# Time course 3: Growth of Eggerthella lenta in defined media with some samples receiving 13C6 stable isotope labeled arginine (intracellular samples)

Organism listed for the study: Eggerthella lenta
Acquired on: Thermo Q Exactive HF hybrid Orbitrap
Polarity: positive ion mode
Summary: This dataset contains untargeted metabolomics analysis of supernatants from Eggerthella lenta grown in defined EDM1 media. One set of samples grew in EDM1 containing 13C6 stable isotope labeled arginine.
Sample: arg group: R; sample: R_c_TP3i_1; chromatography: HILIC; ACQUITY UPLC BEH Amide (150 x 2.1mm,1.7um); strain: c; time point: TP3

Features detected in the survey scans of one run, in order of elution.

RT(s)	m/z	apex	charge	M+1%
566	117.0741	2.1e5	-	-
566	87.3062	2.1e5	-	-
566	87.0795	2.1e5	-	-
566	73.0638	2.0e5	-	-
566	621.3192	1.9e5	-	-
566	87.3078	1.7e5	-	-
566	181.1385	1.3e5	-	-
566	275.0439	1.3e5	-	-
566	795.4306	8.5e4	-	-
566	232.1137	7.9e4	-	-
567	174.4669	4.9e5	-	-
567	175.7746	4.9e5	-	-
567	112.0870	3.5e5	-	-
567	98.0601	1.9e5	-	-
568	85.0761	3.5e5	-	-
568	214.1454	3.7e5	-	-
569	78.0421	6.1e4	-	-
570	113.0710	1.3e5	-	-
570	73.0761	1.2e5	-	-
570	567.1666	8.8e4	-	-
570	469.1895	6.0e4	-	-
571	214.0704	4.2e5	-	-
571	198.1768	2.2e5	-	-
571	501.1280	3.9e4	-	-
571	84.0808	5.7e5	-	-
571	196.1522	6.9e4	-	-
571	106.0498	5.0e4	-	-
571	424.9927	4.9e4	-	-
571	129.1136	4.3e4	-	-
573	295.0781	2.1e5	-	-
573	142.0038	2.0e5	-	-
573	129.1024	1.6e5	-	-
573	169.0945	1.4e5	-	-
573	121.0648	6.1e4	-	-
573	150.1128	4.7e4	-	-
573	111.0917	3.9e5	-	-
573	60.0446	3.6e5	-	-
573	133.1048	2.8e5	-	-
573	127.0979	2.2e5	-	-
573	213.2128	2.2e5	-	-
573	214.9720	2.2e5	-	-
573	145.1700	1.9e5	-	-
573	100.1121	1.7e5	-	-
573	196.1796	1.7e5	-	-
573	196.1783	1.5e5	-	-
573	117.1386	1.1e5	-	-
573	115.1230	9.1e4	-	-
573	146.0926	7.3e4	-	-
573	89.1074	6.7e4	-	-
573	167.1541	6.5e4	-	-
573	277.1509	4.9e4	-	-
573	159.1210	4.9e4	-	-
573	141.1387	4.8e4	-	-
574	214.0636	1.5e5	-	-
574	146.0271	4.1e4	-	-
574	155.0792	3.2e5	-	-
574	175.1595	1.7e5	-	-
574	97.0761	1.7e5	-	-
574	121.0874	7.7e4	-	-
574	196.1871	5.2e4	-	-
574	117.0678	4.9e4	-	-
574	417.0841	4.5e4	-	-
574	459.1057	4.2e4	-	-
574	157.0739	4.1e4	-	-
575	106.0863	9.2e4	-	-
575	219.0480	6.9e4	-	-
575	232.1134	6.6e4	-	-
575	138.1141	5.5e4	-	-
575	385.1461	5.4e4	-	-
575	483.1233	4.0e4	-	-
575	214.0333	3.9e5	1	11
575	214.1098	3.4e5	-	-
575	150.1277	3.8e4	-	-
576	116.0730	1.6e5	-	-
576	214.0600	1.2e5	-	-
576	284.9936	9.6e4	-	-
576	175.1638	7.4e4	-	-
577	214.1299	7.2e4	-	-
577	382.9708	6.5e4	-	-
578	176.1034	6.2e4	-	-
578	90.0550	4.6e5	-	-
578	191.1143	7.7e4	-	-
578	231.1029	6.8e4	-	-
578	198.1739	4.6e4	-	-
579	87.0917	4.9e5	-	-
579	95.0492	3.5e5	-	-
579	130.0864	2.2e5	-	-
579	140.9958	1.6e5	-	-
579	74.0601	1.5e5	-	-
579	197.1677	6.5e4	-	-
579	139.0502	6.2e4	-	-
579	286.9936	3.5e4	-	-
580	114.0914	3.5e5	-	-
580	98.0713	8.2e4	-	-
580	160.9854	3.5e4	-	-
580	143.9591	2.6e5	-	-
580	236.9566	1.3e5	-	-
580	61.0398	1.3e5	-	-
580	293.9076	1.2e5	-	-
580	98.9614	9.5e4	-	-
